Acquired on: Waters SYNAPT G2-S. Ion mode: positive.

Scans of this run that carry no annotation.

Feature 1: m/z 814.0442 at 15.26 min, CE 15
mz,intensity
765.3788,999
764.6354,965
708.1353,798
766.7891,731
709.7584,724
355.0738,693
796.4705,670
736.4432,650
757.4756,644
810.4244,630
663.9532,610
707.8817,583
129.1010,557
808.3832,550
702.3533,516
806.1427,516
432.7487,503
795.1992,503
773.4097,491
116.0707,490
546.2444,490
568.8389,490
786.5812,476
619.3311,476
686.3605,469
686.7748,463
810.9064,456
340.1489,442

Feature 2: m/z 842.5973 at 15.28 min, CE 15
mz,intensity
716.1786,999
657.9294,960
792.4112,894
620.1006,743
644.8623,725
768.4172,706
819.1924,697
788.4006,678
780.6035,668
129.1022,667
636.0045,649
782.7203,640
839.2195,631
698.8788,593
801.4240,574
787.4125,537
479.6534,518
707.6495,518
692.4187,499
751.3019,499
786.8243,499
814.0779,490
680.6544,471
571.4272,461
732.4039,461
510.3708,442
662.7112,433
166.1001,414

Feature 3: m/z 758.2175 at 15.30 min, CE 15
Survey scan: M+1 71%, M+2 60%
mz,intensity
281.0502,999
341.0172,484
221.0845,304
282.0498,291
147.0653,208
207.0323,197
355.0683,189
326.9658,181
415.0349,135
283.0480,135
503.1038,130
266.9984,130
758.2156,128
342.0156,112
429.0903,98
416.0350,98
149.0442,93
343.0134,88
429.0815,79
430.0868,70
327.9637,55
222.0851,55
324.9844,53
504.1039,45
505.1032,42
417.0323,39
356.0670,37
208.0319,30

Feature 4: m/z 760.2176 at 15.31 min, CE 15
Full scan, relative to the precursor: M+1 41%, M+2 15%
mz,intensity
281.0502,999
282.0505,646
283.0469,434
341.0162,407
221.0842,326
147.0649,275
342.0181,217
343.0162,189
326.9641,137
207.0340,137
266.9976,135
355.0672,132
208.0314,125
430.0887,122
417.0324,119
222.0853,117
505.1010,109
415.0340,107
327.9649,106
416.0391,105
149.0448,105
343.0088,99
431.0877,91
207.0286,87
760.2282,85
760.2159,77
429.0901,77
356.0735,76

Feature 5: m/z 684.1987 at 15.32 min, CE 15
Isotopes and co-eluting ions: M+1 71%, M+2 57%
mz,intensity
341.0162,999
429.0857,408
221.0838,396
342.0173,386
207.0316,332
266.9974,277
147.0652,267
281.0500,217
355.0729,198
324.9840,184
430.0866,157
431.0834,121
343.0110,119
400.9813,117
357.0677,113
355.0648,104
208.0317,103
356.0669,95
267.9973,86
343.0194,79
684.2059,74
283.0484,58
209.0294,58
325.9876,54
225.0411,52
282.0472,49
268.9985,49
149.0453,46

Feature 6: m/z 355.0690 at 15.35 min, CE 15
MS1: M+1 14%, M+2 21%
mz,intensity
266.9974,999
250.9689,583
324.9827,322
222.9370,275
251.9697,249
268.9998,215
325.9873,173
326.9666,168
355.0681,154
341.2734,124
324.9922,122
341.0191,122
252.9696,117
178.9647,102
267.9944,95
151.0621,85
229.0024,73
126.1259,72
268.0037,69
254.1529,68
252.9440,62
254.9711,62
270.2053,62
217.0292,56
163.0509,53
302.1622,53
251.1970,52
326.9512,49

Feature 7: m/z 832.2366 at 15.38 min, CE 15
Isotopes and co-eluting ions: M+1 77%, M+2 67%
mz,intensity
355.0687,999
281.0502,721
221.0843,459
356.0695,335
266.9982,301
341.0166,246
207.0318,173
357.0668,168
282.0510,159
147.0654,157
832.2343,143
415.0347,102
326.9651,101
429.0873,91
222.0845,91
400.9818,74
342.0173,74
267.9966,64
283.0458,61
327.9635,46
268.9960,42
503.1030,39
149.0450,36
223.0799,32
430.0856,31

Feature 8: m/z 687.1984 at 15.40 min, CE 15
mz,intensity
341.0175,999
343.0176,903
342.0168,552
431.0842,488
268.9954,426
207.0329,357
221.0841,294
209.0303,276
201.2293,269
356.0682,269
147.0649,261
357.0715,253
118.0310,242
149.0457,238
266.9950,235
344.0103,234
281.0494,228
489.5111,220
343.0070,212
208.0305,197
357.0605,194
283.0443,167
355.0759,166
324.9826,147
403.9803,147
528.7875,137
355.0659,135
325.9846,126

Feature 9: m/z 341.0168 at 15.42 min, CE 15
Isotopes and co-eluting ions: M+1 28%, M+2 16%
mz,intensity
240.2316,999
154.1466,409
326.9645,394
324.9918,103
170.8325,103
324.9805,95
241.2372,74
296.9131,73
327.9649,71
295.2016,70
326.9871,63
327.9727,50
294.9418,42
262.0417,39
178.1203,38
297.2984,36
294.8296,35
107.0853,33
241.2296,32
175.0943,32
325.9853,31

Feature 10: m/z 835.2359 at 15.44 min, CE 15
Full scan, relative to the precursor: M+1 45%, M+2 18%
mz,intensity
355.0682,999
357.0667,997
281.0493,940
221.0839,777
356.0700,770
283.0472,508
282.0517,439
266.9992,421
835.2319,310
222.0838,285
223.0806,280
358.0683,253
268.9961,250
147.0653,235
343.0137,213
342.0182,188
207.0315,186
284.0480,179
402.9828,162
341.0115,160
267.9998,158
341.0210,144
149.0621,125
431.0793,117
326.9638,103
400.9808,102
209.0316,100
149.0425,85

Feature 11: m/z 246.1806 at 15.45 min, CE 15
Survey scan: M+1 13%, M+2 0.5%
mz,intensity
117.1027,999
207.0330,677
191.0011,650
100.0749,322
246.1806,306
118.1045,139
192.9787,113
183.1493,109
209.0117,94
191.9997,89
133.0750,85
189.1425,75
176.9786,71
162.9691,66
104.0510,60
213.1339,60
118.0877,55
188.0955,51
142.0829,50
123.0917,49
188.9833,49
164.9858,47
170.1000,41
177.0664,41
189.9828,39
194.9285,39
199.0745,39
207.0632,38

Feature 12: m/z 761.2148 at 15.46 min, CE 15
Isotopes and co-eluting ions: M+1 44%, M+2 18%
mz,intensity
281.0502,999
283.0484,767
282.0468,564
343.0166,424
341.0147,419
282.0538,412
342.0169,374
221.0842,324
207.0326,297
147.0646,278
222.0867,192
326.9708,190
357.0657,179
284.0494,175
417.0306,162
149.0456,156
223.0804,151
327.9631,140
355.0696,135
283.0398,134
505.0995,130
267.0001,129
149.0632,121
209.0313,117
208.0319,115
432.0886,113
147.0685,103
506.0991,103

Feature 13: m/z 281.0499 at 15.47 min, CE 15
mz,intensity
248.9887,999
191.0017,441
250.9691,308
266.9984,270
207.0332,249
205.0127,237
250.9642,234
265.0182,225
281.0528,208
249.9842,197
265.0246,190
222.9365,182
201.0453,152
206.0146,115
250.0525,110
207.0282,106
192.9779,104
249.9911,103
179.0021,103
192.9862,101
176.9849,96
205.0204,94
194.9944,92
203.0058,87
178.9671,82
178.9612,78
162.9689,72
251.9691,69

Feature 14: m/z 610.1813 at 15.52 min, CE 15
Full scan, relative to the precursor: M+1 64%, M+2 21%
mz,intensity
266.9999,999
281.0499,972
355.0675,847
221.0841,798
346.2428,462
372.7068,404
147.0655,310
356.0648,231
357.0621,213
343.2500,198
268.9972,174
355.0769,172
400.9850,170
268.0013,150
252.2510,131
207.0331,129
223.0818,129
398.6974,122
282.0508,121
248.9884,111
107.8975,107
149.0465,98
283.0465,98
222.0836,97
326.9605,88
183.0961,86
400.9731,86
481.0714,85

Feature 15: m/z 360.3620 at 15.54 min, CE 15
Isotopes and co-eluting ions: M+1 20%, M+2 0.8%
mz,intensity
360.3593,999
268.3003,826
326.9626,276
328.9701,189
269.3009,163
327.9627,161
342.0198,145
134.0930,119
120.0113,113
343.0164,106
123.0906,97
113.0661,88
328.9594,86
302.1647,84
326.9851,84
324.9857,80
157.1846,77
240.2028,73
327.9759,73
284.0732,68
209.1889,66
127.1349,64
181.0972,64
224.1066,62
325.9787,60
358.4306,57
130.0612,55
220.1791,55

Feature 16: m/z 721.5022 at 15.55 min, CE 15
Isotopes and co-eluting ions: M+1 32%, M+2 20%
mz,intensity
353.7245,999
395.1902,829
595.6794,609
548.2723,346
716.1918,269
547.7787,258
614.1242,252
694.4295,247
695.4102,247
109.1008,236
274.1279,230
615.8618,230
721.5099,230
460.1019,214
129.1015,203
628.3830,203
340.2087,187
546.3899,181
693.4430,170
226.1215,170
147.0703,154
221.0789,154
327.3149,154
653.6413,154
695.4530,154
354.3074,148
462.7466,148
687.2584,148

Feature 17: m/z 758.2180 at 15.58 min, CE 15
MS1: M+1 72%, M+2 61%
mz,intensity
281.0506,999
341.0182,370
282.0519,241
147.0662,235
221.0846,229
355.0691,169
207.0323,149
415.0354,146
326.9660,145
342.0179,127
283.0478,118
503.1043,118
429.0894,116
758.2217,84
504.1080,80
266.9977,77
343.0146,60
324.9849,57
416.0346,57
356.0708,57
430.0874,52
431.0844,44
222.0843,44
327.9641,41
149.0473,40
415.0452,36
149.0425,34
208.0313,33

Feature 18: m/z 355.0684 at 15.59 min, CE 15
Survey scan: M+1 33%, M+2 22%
mz,intensity
266.9987,999
250.9662,493
268.0002,272
268.9970,257
324.9841,246
252.9654,184
267.0059,171
178.9642,117
222.9326,116
251.9691,104
326.9630,97
267.9933,87
341.0104,87
244.1700,52
355.0710,51
268.9779,49
224.9137,39
341.0190,38
326.9757,36
269.9765,36

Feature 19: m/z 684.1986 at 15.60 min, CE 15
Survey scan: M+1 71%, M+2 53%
mz,intensity
341.0175,999
429.0874,491
221.0838,407
355.0695,378
342.0168,260
207.0312,258
266.9983,242
147.0656,205
281.0512,201
343.0162,180
430.0891,176
431.0853,145
342.0253,103
324.9850,98
356.0703,84
208.0322,72
222.0866,70
684.1990,63
357.0645,60
400.9777,57
149.0472,48
400.9880,45
285.0097,41
222.0798,41
325.9861,40
282.0533,40
267.9972,39
250.9655,38

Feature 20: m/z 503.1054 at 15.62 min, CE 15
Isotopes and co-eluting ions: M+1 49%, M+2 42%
mz,intensity
281.0492,999
147.0652,619
326.9651,325
265.0177,231
400.9860,209
282.0522,205
148.0664,167
248.9872,150
400.9781,119
341.0228,117
308.7550,101
384.9532,100
149.0481,86
328.9594,79
333.0712,77
221.0857,75
149.0640,65
283.0453,63
415.0350,60
131.0347,56
326.9768,54
266.0166,52
418.0400,50
267.0168,49
327.9694,47
235.2078,47
326.9844,46
342.0184,45

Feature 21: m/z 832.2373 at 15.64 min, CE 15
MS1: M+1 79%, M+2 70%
mz,intensity
355.0687,999
281.0496,791
221.0839,475
356.0694,379
266.9985,312
341.0180,277
282.0509,240
147.0657,212
357.0660,185
207.0312,122
400.9823,119
267.9990,95
149.0449,88
283.0456,70
429.0921,70
222.0830,69
832.2290,67
326.9692,59
415.0386,59
283.0537,53
430.0874,53
326.9614,50
342.0188,50
832.2496,47
401.9820,44
429.0825,42
173.0581,37
503.1042,35

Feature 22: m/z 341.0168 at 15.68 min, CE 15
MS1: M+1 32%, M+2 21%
mz,intensity
326.9650,999
240.2308,840
324.9857,779
326.9581,340
327.9667,224
341.0174,201
296.9153,187
297.9138,176
325.9846,131
241.2322,114
249.9897,106
281.0513,105
105.0672,90
175.1366,81
314.9291,80
270.9575,75
294.9348,71
182.0419,66
296.2926,65
325.7093,63
325.9914,63
250.0812,59
282.9052,59
292.1676,59
148.1103,57
209.0547,57
115.0534,52
281.1080,50

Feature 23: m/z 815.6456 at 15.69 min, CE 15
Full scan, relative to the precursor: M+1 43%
mz,intensity
815.6528,999
547.4732,71
780.3783,67
797.5876,65
184.0728,55
326.9572,51
221.0796,49
155.1291,47
547.4596,46
107.0842,45
103.0515,44
313.9146,41
149.1320,40
757.8944,40
684.9010,39
324.9917,37
341.0208,37
400.9819,37
521.4540,36
784.7252,34
807.6292,34
225.0464,33
274.2292,33
652.8890,32
233.1290,31
234.1211,30
622.7582,30
372.9474,29

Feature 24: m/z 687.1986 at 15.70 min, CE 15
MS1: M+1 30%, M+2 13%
mz,intensity
343.0150,999
341.0136,669
221.0857,577
431.0837,561
432.0878,380
342.0169,372
355.0665,348
281.0492,340
357.0588,300
429.0851,290
209.0283,289
282.0496,285
283.0553,283
687.1923,279
267.9972,270
208.0333,261
147.0654,234
266.9989,229
357.0689,224
344.0168,216
342.0078,213
341.0222,207
401.9839,206
342.0250,204
345.0134,200
207.0331,190
207.0286,176
268.9983,166

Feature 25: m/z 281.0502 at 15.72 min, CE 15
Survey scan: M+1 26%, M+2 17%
mz,intensity
248.9886,999
265.0170,680
281.0513,475
250.9682,324
191.0021,270
249.9868,257
240.0900,245
103.8466,234
266.9982,231
250.9847,194
181.0911,188
205.0125,169
178.9640,154
266.9932,151
222.9351,142
170.8785,139
206.9947,136
202.0465,131
267.9993,109
266.0209,105
203.0018,97
207.0315,94
266.0125,93
205.0196,93
246.0779,78
178.9591,73
192.9798,66
211.9974,66

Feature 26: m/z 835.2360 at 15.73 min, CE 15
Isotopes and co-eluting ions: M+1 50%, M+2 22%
mz,intensity
281.0496,999
355.0695,687
221.0835,663
356.0691,638
357.0694,535
282.0497,478
357.0616,411
147.0661,323
637.8287,288
266.9963,257
222.0874,255
563.4998,251
283.0523,229
207.0330,220
343.0129,209
384.7243,192
835.2407,181
284.0461,179
358.0668,178
174.8762,171
149.0633,148
268.9954,146
223.0820,144
341.0191,130
267.9980,120
417.0329,116
342.0197,115
402.9814,114

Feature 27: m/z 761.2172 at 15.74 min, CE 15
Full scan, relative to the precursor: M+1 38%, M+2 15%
mz,intensity
281.0506,999
283.0478,807
282.0509,763
343.0130,470
222.0864,409
147.0650,377
341.0153,365
342.0179,321
417.0344,265
326.9647,242
221.0821,240
149.0443,222
415.0349,202
357.0621,197
328.9591,191
207.0341,179
115.1326,178
355.0639,177
284.0466,169
344.0117,157
506.1022,145
209.0277,142
505.1071,138
266.9939,137
429.0873,134
267.9973,129
223.0838,119
149.0630,109

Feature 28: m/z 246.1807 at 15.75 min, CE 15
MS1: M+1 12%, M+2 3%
mz,intensity
207.0322,999
190.9999,938
117.1017,407
100.0750,277
154.0496,269
208.0313,175
225.0394,116
106.0711,83
192.9811,82
170.0771,79
191.9996,74
164.9831,73
204.1337,70
225.0460,66
164.9490,63
210.0124,63
163.9701,62
169.0965,58
209.0145,56
133.0160,52
164.9894,48
129.0738,45
229.1685,45
160.9534,44
101.8718,41
135.1165,40
189.1163,40
201.1384,40

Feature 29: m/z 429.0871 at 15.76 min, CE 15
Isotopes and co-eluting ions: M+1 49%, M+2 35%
mz,intensity
341.0169,999
326.9681,684
324.9876,632
147.0657,594
149.0446,295
342.0164,275
343.0158,210
311.2953,200
147.0620,181
149.0618,154
325.3302,130
207.0332,118
312.2984,103
191.0013,102
207.0277,98
150.0421,95
344.0238,91
415.0375,87
311.2845,86
208.0322,83
384.9461,82
343.0081,78
328.9655,62
325.9857,59
360.0236,56
165.1033,55
225.0448,54
414.3355,54

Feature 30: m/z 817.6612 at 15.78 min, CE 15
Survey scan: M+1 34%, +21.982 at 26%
mz,intensity
817.6610,999
549.4849,881
216.2560,710
547.4642,686
795.7474,445
510.9710,426
219.2732,365
663.7194,352
285.0392,316
482.7460,297
321.8446,271
274.3052,270
231.8954,262
343.2226,262
547.4822,221
334.9165,213
448.1394,211
339.7725,205
280.2714,200
438.0167,196
521.4626,185
137.8325,183
685.0244,183
590.9050,180
571.3830,174
789.6282,153
219.7673,150
656.2667,148
